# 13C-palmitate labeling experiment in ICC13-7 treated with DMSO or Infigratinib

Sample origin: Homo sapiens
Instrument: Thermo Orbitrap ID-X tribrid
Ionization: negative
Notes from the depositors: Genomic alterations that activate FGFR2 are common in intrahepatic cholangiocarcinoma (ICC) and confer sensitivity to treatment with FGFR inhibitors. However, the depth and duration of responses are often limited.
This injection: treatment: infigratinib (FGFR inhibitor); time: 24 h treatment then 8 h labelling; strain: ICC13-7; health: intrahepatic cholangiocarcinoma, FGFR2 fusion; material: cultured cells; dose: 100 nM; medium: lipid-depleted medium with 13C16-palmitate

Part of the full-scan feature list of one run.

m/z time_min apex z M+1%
164.891 2.17 5.4e5 - -
203.129 2.17 5.3e5 - -
185.118 2.17 5.3e5 1 8
222.897 2.17 5.1e5 - -
187.098 2.17 5.0e5 - -
224.894 2.17 4.7e5 - -
248.080 2.17 4.5e5 - -
215.002 2.17 4.5e5 - -
197.118 2.17 3.8e5 - -
167.108 2.17 3.7e5 1 12
155.071 2.17 3.7e5 - -
225.113 2.17 3.5e5 - -
195.139 2.17 3.4e5 - -
183.139 2.17 3.3e5 - -
196.025 2.17 3.2e5 - -
163.077 2.17 3.2e5 - -
185.082 2.17 3.1e5 - -
227.093 2.17 2.6e5 - -
217.145 2.17 2.4e5 - -
188.986 2.17 2.3e5 - -
201.077 2.17 2.2e5 - -
202.073 2.17 2.2e5 - -
101.061 2.17 2.1e5 - -
99.926 2.17 2.0e5 - -
211.098 2.17 1.8e5 - -
146.090 2.17 1.7e5 - -
241.145 2.17 1.7e5 - -
165.041 2.17 1.6e5 - -
271.065 2.17 1.6e5 - -
201.071 2.17 1.6e5 - -
100.986 2.17 1.5e5 - -
194.082 2.17 1.4e5 - -
213.113 2.17 1.3e5 - -
251.093 2.17 1.3e5 - -
229.108 2.17 1.2e5 - -
253.145 2.17 1.1e5 - -
112.987 2.17 1.1e5 - -
267.160 2.17 1.1e5 - -
209.118 2.17 1.0e5 - -
187.061 2.17 1.0e5 - -
139.076 2.17 9.6e4 - -
289.102 2.17 8.8e4 - -
155.019 2.18 1.6e6 - -
134.895 2.18 1.3e6 - -
180.034 2.18 1.1e6 - -
159.103 2.18 1.1e6 - -
155.108 2.18 7.9e5 - -
202.075 2.18 3.2e5 - -
159.066 2.18 2.9e5 - -
202.082 2.18 2.3e5 - -
179.108 2.18 1.6e5 - -
135.895 2.18 1.5e5 - -
135.945 2.18 1.4e5 - -
202.084 2.18 1.3e5 - -
156.067 2.18 9.6e4 - -
121.030 2.20 4.3e5 - -
199.098 2.20 2.3e5 - -
199.009 2.20 2.3e5 - -
155.035 2.20 2.1e5 - -
193.051 2.20 1.9e5 - -
203.093 2.20 1.8e5 - -
114.934 2.20 1.8e5 - -
179.071 2.20 1.7e5 - -
118.927 2.20 1.3e5 - -
167.071 2.20 1.1e5 - -
277.129 2.20 1.0e5 - -
177.577 2.20 8.8e4 - -
269.139 2.20 8.5e4 - -
175.043 2.22 1.0e6 1 10
183.103 2.22 4.3e5 1 11
117.929 2.22 3.6e5 - -
175.098 2.22 3.5e5 - -
141.924 2.22 3.5e5 - -
202.082 2.22 2.1e5 - -
202.083 2.22 2.0e5 - -
202.081 2.22 1.7e5 - -
116.930 2.22 1.5e5 - -
202.074 2.22 1.4e5 - -
157.122 2.22 1.3e5 - -
173.118 2.24 5.1e5 1 14
253.108 2.24 1.0e5 - -
137.941 2.24 8.6e4 - -
103.040 2.24 8.2e4 - -
157.087 2.25 9.7e5 - -
155.108 2.25 4.1e5 1 18
187.134 2.25 2.7e5 - -
193.123 2.25 1.9e5 - -
141.056 2.25 8.7e4 - -
212.051 2.27 1.5e5 - -
172.098 2.29 1.6e6 1 8
177.076 2.29 3.0e5 - -
202.078 2.29 9.3e4 - -
174.023 2.29 8.9e4 - -
76.970 2.31 1.3e6 - -
197.061 2.31 3.9e5 - -
79.957 2.31 2.9e5 - -
141.924 2.31 2.7e5 - -
143.071 2.31 2.2e5 - -
94.982 2.31 1.4e5 - -
148.088 2.31 1.2e5 - -
140.006 2.32 8.3e5 - -
143.109 2.32 1.5e5 - -
333.091 2.34 1.1e6 1 20
137.026 2.34 8.2e5 - -
98.956 2.34 5.7e5 - -
169.087 2.34 5.2e5 1 14
238.932 2.34 2.9e5 - -
177.076 2.34 2.9e5 - -
184.991 2.34 2.8e5 - -
131.071 2.34 2.5e5 - -
148.084 2.34 9.2e4 - -
157.087 2.36 5.1e5 - -
130.059 2.36 2.3e5 - -
168.030 2.36 1.7e5 - -
170.119 2.36 1.1e5 - -
187.098 2.38 1.7e6 1 9
129.093 2.38 4.7e5 - -
151.040 2.38 1.2e5 - -
171.014 2.38 1.1e5 - -
184.991 2.39 6.8e5 - -
195.103 2.39 1.8e5 - -
137.026 2.39 1.8e5 - -
127.076 2.42 5.6e5 - -
225.077 2.42 1.4e5 - -
100.986 2.42 9.4e4 - -
162.903 2.42 9.3e4 - -
168.030 2.42 9.1e4 - -
173.082 2.43 4.1e5 - -
138.020 2.43 1.9e5 - -
202.081 2.43 8.5e4 - -
296.100 2.45 8.3e5 1 9
217.042 2.45 7.0e5 1 14
297.093 2.45 3.2e5 - -
231.160 2.45 1.4e5 - -
591.201 2.45 1.1e5 - -
167.108 2.45 1.0e5 - -
173.046 2.45 9.8e4 - -
131.071 2.47 8.3e5 - -
179.035 2.47 6.9e5 1 8
151.040 2.47 6.5e5 1 11
195.103 2.47 2.0e5 1 16
130.095 2.47 1.7e5 - -
136.017 2.47 9.1e4 - -
121.029 2.49 9.2e5 1 5
173.082 2.49 6.0e5 1 8
192.981 2.49 5.8e5 - -
165.056 2.49 5.1e5 - -
147.066 2.49 4.5e5 - -
159.103 2.49 1.9e5 - -
219.081 2.49 1.2e5 - -
231.124 2.49 9.9e4 - -
257.049 2.49 9.7e4 - -
295.102 2.49 8.5e4 - -
129.056 2.50 1.5e6 - -
189.113 2.50 9.6e5 1 15
157.087 2.50 6.3e5 1 16
187.061 2.50 2.0e5 - -
165.092 2.50 9.0e4 - -
173.118 2.52 1.2e6 1 8
113.061 2.52 9.8e5 - -
85.030 2.52 6.4e5 - -
159.103 2.52 4.4e5 - -
251.071 2.52 3.6e5 - -
229.054 2.52 2.1e5 - -
157.051 2.52 1.1e5 - -
341.143 2.52 1.0e5 - -
213.023 2.52 9.2e4 - -
116.080 2.54 9.2e5 - -
137.025 2.54 7.1e5 - -
129.092 2.54 6.7e5 - -
143.108 2.54 6.6e5 - -
170.068 2.54 4.5e5 2 17
157.087 2.56 1.1e6 1 10
113.061 2.56 5.6e5 - -
199.170 2.56 3.9e5 - -
117.929 2.56 2.9e5 - -
228.161 2.56 2.5e5 - -
339.145 2.56 2.0e5 - -
141.056 2.56 1.9e5 - -
165.056 2.56 1.7e5 - -
205.043 2.56 1.4e5 - -
157.051 2.56 1.3e5 - -
152.986 2.56 1.3e5 - -
202.109 2.56 1.2e5 - -
313.129 2.56 9.9e4 - -
243.124 2.56 8.9e4 - -
157.123 2.57 7.2e5 1 10
170.068 2.57 3.2e5 2 24
144.111 2.57 1.3e5 - -
197.082 2.57 1.2e5 - -
76.970 2.60 1.5e6 - -
159.066 2.60 8.3e5 1 7
131.071 2.60 5.8e5 - -
135.045 2.60 3.9e5 1 11
174.105 2.60 2.1e5 1 10
206.082 2.60 1.7e5 - -
206.997 2.60 1.5e5 - -
144.075 2.60 1.2e5 - -
135.945 2.60 1.1e5 - -
130.095 2.60 1.0e5 - -
100.986 2.60 8.5e4 - -
175.043 2.61 1.2e6 - -
161.082 2.61 1.8e5 1 7
119.071 2.61 1.7e5 - -
117.929 2.63 3.9e5 - -
199.098 2.63 2.8e5 - -
114.031 2.63 1.7e5 - -
180.016 2.63 1.6e5 - -
194.906 2.63 1.5e5 - -
253.121 2.63 1.4e5 - -
243.033 2.63 8.3e4 - -
172.098 2.65 1.0e6 1 9
185.118 2.65 8.5e5 1 10
137.025 2.65 7.4e5 - -
135.045 2.65 5.5e5 1 8
127.076 2.65 4.8e5 1 6
174.105 2.65 4.1e5 1 9
178.087 2.65 1.9e5 1 8
149.061 2.65 1.7e5 - -
132.049 2.65 1.1e5 - -
121.029 2.67 1.1e6 1 13
156.997 2.67 5.1e5 1 14
305.116 2.67 2.1e5 - -
237.134 2.67 1.9e5 - -
97.066 2.67 1.8e5 - -
119.071 2.67 1.4e5 - -
183.103 2.67 1.3e5 - -
179.035 2.67 1.3e5 - -
130.087 2.67 1.0e5 - -
139.007 2.68 1.3e6 - -
116.928 2.68 1.2e6 - -
159.066 2.68 4.5e5 - -
171.114 2.68 2.1e5 - -
134.895 2.70 1.1e6 - -
124.991 2.70 1.1e6 1 2
156.996 2.70 8.9e5 1 8
114.031 2.70 5.4e5 - -
125.024 2.70 3.4e5 - -
205.981 2.70 2.8e5 - -
185.082 2.70 1.6e5 - -
171.066 2.72 2.5e5 1 13
131.071 2.74 1.5e6 - -
82.946 2.74 1.1e6 - -
114.031 2.74 6.4e5 - -
157.123 2.74 4.0e5 - -
130.930 2.74 2.5e5 - -
157.051 2.74 2.3e5 - -
157.087 2.74 2.3e5 - -
204.984 2.74 2.1e5 - -
193.108 2.74 1.9e5 - -
171.114 2.74 1.7e5 1 10
94.982 2.74 1.3e5 - -
118.927 2.74 1.0e5 - -
86.940 2.74 8.5e4 - -
80.965 2.74 8.3e4 - -
170.068 2.74 8.3e4 - -
134.895 2.76 1.0e6 - -
116.929 2.76 1.0e6 - -
175.043 2.76 3.0e5 - -
102.064 2.76 2.7e5 1 15
137.025 2.76 2.6e5 - -
129.056 2.76 2.2e5 - -
115.040 2.76 1.7e5 - -
105.056 2.76 1.3e5 - -
204.034 2.78 1.5e6 1 8
84.943 2.78 7.4e5 - -
153.023 2.78 3.7e5 - -
157.123 2.78 3.6e5 - -
128.018 2.78 3.1e5 - -
171.066 2.78 2.8e5 1 12
159.103 2.78 2.1e5 - -
103.076 2.78 1.8e5 - -
273.128 2.78 1.6e5 - -
285.171 2.78 1.1e5 - -
117.056 2.79 1.1e6 1 5
131.071 2.79 9.3e5 1 12
157.051 2.79 3.2e5 1 7
133.051 2.79 2.9e5 - -
158.082 2.79 2.8e5 - -
185.082 2.79 1.6e5 - -
137.092 2.79 1.2e5 - -
87.045 2.82 8.6e5 1 3
129.092 2.82 6.3e5 - -
128.018 2.82 4.2e5 1 3
169.018 2.82 2.3e5 - -
229.018 2.82 1.3e5 - -
229.039 2.82 1.1e5 - -
220.029 2.82 8.8e4 - -
143.108 2.83 2.1e5 - -
195.041 2.85 1.7e6 1 9
115.051 2.85 1.7e6 1 3
159.103 2.85 1.2e6 1 6
212.075 2.85 9.0e5 1 10
117.056 2.85 8.0e5 - -
139.007 2.85 7.2e5 - -
71.050 2.85 5.5e5 - -
214.145 2.85 3.6e5 1 14
119.976 2.85 3.4e5 - -
153.023 2.85 2.5e5 - -
153.982 2.85 1.8e5 - -
173.118 2.85 1.7e5 - -
206.049 2.85 1.6e5 - -
141.056 2.85 1.5e5 - -
157.037 2.85 1.5e5 - -
125.024 2.85 1.4e5 - -
169.123 2.85 1.2e5 - -
198.513 2.85 1.2e5 2 27
163.007 2.85 1.0e5 - -
249.023 2.85 9.8e4 - -
118.927 2.85 9.4e4 - -
116.928 2.87 1.0e6 - -
116.080 2.87 6.0e5 - -
176.021 2.87 5.6e5 2 17
159.103 2.87 4.9e5 1 16
137.024 2.87 4.5e5 - -
103.040 2.87 3.3e5 1 4
117.929 2.87 1.2e5 - -
147.066 2.87 9.1e4 - -
145.087 2.89 2.9e5 1 16
85.004 2.89 1.3e5 - -
151.040 2.89 1.0e5 1 14
145.051 2.89 9.9e4 - -
134.895 2.90 9.8e5 - -
143.108 2.90 6.5e5 - -
117.929 2.90 3.9e5 - -
175.098 2.90 3.1e5 1 9
173.082 2.90 2.2e5 - -
158.082 2.90 1.8e5 - -
157.123 2.90 1.8e5 - -
155.108 2.90 1.6e5 - -
189.113 2.90 1.6e5 - -
175.043 2.93 1.2e6 - -
93.001 2.93 5.3e5 - -
129.092 2.93 4.0e5 - -
92.022 2.93 3.3e5 - -
172.098 2.93 2.3e5 - -
93.019 2.93 1.8e5 - -
215.038 2.93 1.6e5 - -
75.990 2.93 1.3e5 - -
216.854 2.93 1.2e5 - -
242.013 2.93 8.4e4 - -
147.066 2.94 3.5e5 - -
159.066 2.94 2.8e5 - -
76.970 2.96 1.5e6 - -
149.001 2.96 4.7e5 1 4
187.098 2.96 4.1e5 - -
163.060 2.96 2.7e5 2 25
149.987 2.96 2.7e5 - -
102.064 2.96 1.8e5 - -
121.029 2.96 1.3e5 - -
169.992 2.96 8.3e4 - -
101.061 2.98 7.3e5 - -
116.080 2.98 1.5e5 - -
175.043 3.00 1.2e6 - -
195.041 3.00 6.3e5 - -
149.001 3.00 4.1e5 1 5
150.056 3.00 3.9e5 - -
158.082 3.00 1.6e5 - -
155.108 3.00 1.6e5 - -
113.061 3.00 1.4e5 1 8
272.136 3.00 1.3e5 - -
108.046 3.00 1.2e5 - -
173.118 3.00 8.6e4 - -
116.929 3.01 1.5e6 - -
134.895 3.01 1.3e6 - -
131.071 3.01 4.8e5 - -
190.054 3.01 3.5e5 1 9
143.108 3.01 2.5e5 - -
126.936 3.01 2.5e5 - -
129.092 3.01 2.0e5 - -
141.924 3.01 1.7e5 - -
149.987 3.04 8.3e5 - -
117.056 3.04 6.3e5 - -
281.938 3.04 4.2e5 1 10
74.025 3.04 3.4e5 - -
99.045 3.04 2.6e5 - -
183.012 3.04 1.9e5 - -
198.036 3.04 1.4e5 - -
157.051 3.04 1.4e5 - -
118.927 3.04 9.8e4 - -
175.043 3.05 4.1e5 - -
137.024 3.05 2.1e5 - -
135.895 3.05 1.2e5 - -
183.010 3.05 1.0e5 - -
129.056 3.07 9.7e5 - -
113.024 3.07 2.5e5 - -
153.023 3.07 1.5e5 - -
155.108 3.07 1.3e5 - -
85.041 3.07 1.2e5 - -
102.064 3.07 9.1e4 - -
175.043 3.09 1.2e6 - -
113.024 3.09 2.1e5 - -
159.103 3.11 2.8e5 - -
141.092 3.11 2.2e5 - -
190.054 3.11 1.3e5 - -
183.012 3.11 1.2e5 - -
157.087 3.11 1.2e5 - -
200.104 3.11 1.0e5 - -
117.056 3.12 1.5e6 1 5
151.059 3.12 1.4e6 1 2
